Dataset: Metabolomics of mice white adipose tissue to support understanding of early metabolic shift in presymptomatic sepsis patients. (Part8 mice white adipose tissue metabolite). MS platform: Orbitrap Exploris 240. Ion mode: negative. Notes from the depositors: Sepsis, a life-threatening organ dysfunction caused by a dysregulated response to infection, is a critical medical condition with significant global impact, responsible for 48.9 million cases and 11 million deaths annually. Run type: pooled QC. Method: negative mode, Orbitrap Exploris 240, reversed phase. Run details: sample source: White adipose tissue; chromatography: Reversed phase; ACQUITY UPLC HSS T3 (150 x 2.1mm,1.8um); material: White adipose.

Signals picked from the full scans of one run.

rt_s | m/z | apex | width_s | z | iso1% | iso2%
61 | 452.844 | 3.7e4 | 3 | - | - | -
61 | 260.919 | 3.6e4 | 4 | - | - | -
61 | 140.868 | 3.6e4 | 3 | - | - | -
61 | 404.914 | 3.5e4 | 3 | - | - | -
61 | 328.880 | 3.2e4 | 6 | - | - | -
62 | 178.865 | 8.8e4 | 3 | - | - | -
62 | 466.816 | 6.9e4 | 4 | - | - | -
62 | 182.860 | 5.3e4 | 3 | - | - | -
62 | 306.829 | 4.4e4 | 3 | - | - | -
62 | 275.906 | 4.3e4 | 5 | - | - | -
62 | 154.933 | 4.3e4 | 3 | - | - | -
62 | 334.824 | 3.9e4 | 3 | - | - | -
62 | 326.792 | 3.8e4 | 3 | - | - | -
62 | 276.914 | 3.8e4 | 3 | - | - | -
62 | 324.795 | 3.7e4 | 3 | - | - | -
62 | 308.826 | 3.5e4 | 3 | - | - | -
62 | 468.818 | 3.5e4 | 3 | - | - | -
64 | 98.907 | 1.6e5 | 7 | - | - | -
64 | 226.966 | 7.2e4 | 3 | - | - | -
64 | 307.867 | 5.7e4 | 4 | - | - | -
64 | 100.905 | 5.0e4 | 6 | - | - | -
65 | 258.916 | 1.6e5 | 3 | - | - | -
65 | 242.943 | 9.4e4 | 3 | - | - | -
65 | 196.894 | 5.7e4 | 3 | - | - | -
65 | 426.839 | 3.2e4 | 2 | - | - | -
67 | 203.074 | 1.1e5 | 5 | - | - | -
67 | 132.946 | 1.3e5 | 3 | - | - | -
67 | 199.936 | 9.5e4 | 7 | - | - | -
68 | 191.020 | 1.6e5 | 3 | - | - | -
68 | 203.087 | 1.5e5 | 4 | - | - | -
68 | 159.860 | 7.6e4 | 5 | - | - | -
69 | 193.035 | 1.6e5 | 3 | - | - | -
69 | 243.755 | 1.3e5 | 3 | - | - | -
69 | 269.938 | 1.0e5 | 3 | - | - | -
69 | 178.815 | 1.7e5 | 3 | - | - | -
69 | 241.758 | 1.6e5 | 3 | - | - | -
69 | 222.811 | 1.1e5 | 3 | - | - | -
70 | 177.845 | 1.8e5 | 5 | - | - | -
70 | 108.012 | 1.6e5 | 3 | - | - | -
70 | 211.831 | 1.3e5 | 5 | - | - | -
